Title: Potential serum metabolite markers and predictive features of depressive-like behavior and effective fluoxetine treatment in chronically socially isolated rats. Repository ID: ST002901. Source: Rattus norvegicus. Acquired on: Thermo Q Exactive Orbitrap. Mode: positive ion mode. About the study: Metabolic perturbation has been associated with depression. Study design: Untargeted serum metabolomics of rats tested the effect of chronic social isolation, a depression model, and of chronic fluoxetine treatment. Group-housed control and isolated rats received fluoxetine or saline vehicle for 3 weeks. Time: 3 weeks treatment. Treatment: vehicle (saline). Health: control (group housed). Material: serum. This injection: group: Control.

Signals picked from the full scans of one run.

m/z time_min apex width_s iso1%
878.5745 10.62 9.6e5 13 23
166.9504 10.62 8.1e5 20 -
630.6875 10.62 6.6e5 13 -
714.6487 10.62 5.4e5 13 -
798.6103 10.62 4.8e5 13 -
210.8816 10.62 4.5e5 13 -
126.9205 10.62 3.8e5 13 -
220.9010 10.62 3.3e5 13 -
136.9399 10.62 2.8e5 13 -
448.7401 10.62 2.5e5 20 -
80.9866 10.62 2.1e5 17 -
532.7014 10.62 2.0e5 20 -
388.8233 10.62 2.0e5 13 -
450.7374 10.62 2.0e5 20 -
526.7564 10.62 1.8e5 17 -
306.8600 10.62 1.7e5 13 -
364.7788 10.62 1.6e5 20 -
616.6622 10.62 1.4e5 17 -
72.7104 10.62 1.3e5 13 -
250.9115 10.62 1.3e5 13 -
366.7765 10.62 1.2e5 17 -
164.9348 10.62 1.1e5 13 -
586.7570 10.62 1.1e5 13 -
618.6597 10.62 1.1e5 17 -
418.8336 10.62 9.8e4 13 -
702.6220 10.62 9.1e4 13 -
700.6226 10.62 8.8e4 17 -
536.6967 10.62 6.8e4 17 -
670.7168 10.62 6.8e4 13 -
786.5855 10.62 6.6e4 13 -
390.8210 10.62 5.7e4 13 -
198.8542 10.62 5.3e4 17 -
546.7265 10.68 9.8e5 13 -
462.7648 10.68 9.5e5 13 -
304.8619 10.68 4.9e5 13 -
378.8035 10.68 4.8e5 13 -
274.8725 10.68 4.3e5 20 -
472.7845 10.68 3.9e5 13 -
212.9557 10.68 3.8e5 27 -
290.8296 10.68 3.7e5 13 -
146.0808 10.68 3.7e5 56 -
556.7455 10.68 2.8e5 13 -
334.8726 10.68 2.3e5 13 -
206.8756 10.68 2.2e5 13 -
190.9116 10.68 2.0e5 20 -
534.6991 10.68 1.9e5 20 -
474.7827 10.68 1.7e5 13 -
502.7948 10.68 1.6e5 17 -
442.7951 10.68 1.5e5 17 -
358.8337 10.68 1.5e5 20 -
168.9485 10.68 1.5e5 20 -
610.7169 10.68 1.1e5 13 -
694.6779 10.68 8.7e4 13 -
276.8705 10.68 8.3e4 17 -
528.7545 10.68 7.9e4 17 -
380.8778 10.68 7.7e4 17 -
296.9167 10.68 7.4e4 13 -
444.7930 10.68 6.9e4 17 -
352.8153 10.68 6.0e4 20 -
612.7157 10.68 5.5e4 13 -
106.0524 10.68 5.5e4 30 -
464.8391 10.68 4.9e4 13 -
122.0962 10.68 4.8e4 27 -
206.9816 10.68 4.7e4 13 -
548.8003 10.68 3.7e4 13 -
233.0780 10.73 2.1e5 30 -
163.0974 10.73 1.4e5 13 -
242.0748 10.73 1.1e5 36 -
140.0816 10.73 5.9e4 13 -
241.0813 10.73 5.5e4 23 -
143.0813 10.73 5.2e4 20 -
176.1131 10.73 4.5e4 23 -
87.0996 10.73 4.0e4 27 -
129.1044 10.73 3.1e4 27 -
92.1100 10.73 2.9e4 20 -
73.0840 10.73 2.9e4 23 -
74.0963 10.78 1.2e6 10 7
247.1281 10.78 1.2e6 13 -
141.1132 10.78 1.1e6 10 -
144.0475 10.78 1.0e6 13 -
127.0499 10.78 8.7e5 13 -
61.0398 10.78 7.5e5 36 -
86.0598 10.78 2.6e5 23 -
103.0863 10.78 2.5e5 10 -
497.3414 10.78 1.2e5 26 -
220.0883 10.78 1.1e5 13 -
189.0518 10.78 1.0e5 13 -
114.0548 10.78 8.9e4 49 -
69.0447 10.78 7.6e4 26 -
142.1224 10.78 6.2e4 27 -
266.1082 10.78 5.6e4 17 -
144.9820 10.84 6.2e5 36 -
90.0547 10.84 5.7e5 23 -
226.0801 10.84 5.5e5 56 11
130.1588 10.84 4.7e5 32 -
125.0150 10.84 4.6e5 32 -
88.0755 10.84 4.0e5 29 -
146.9801 10.84 2.8e5 29 -
138.9947 10.84 1.5e5 23 -
162.1272 10.89 9.7e5 19 -
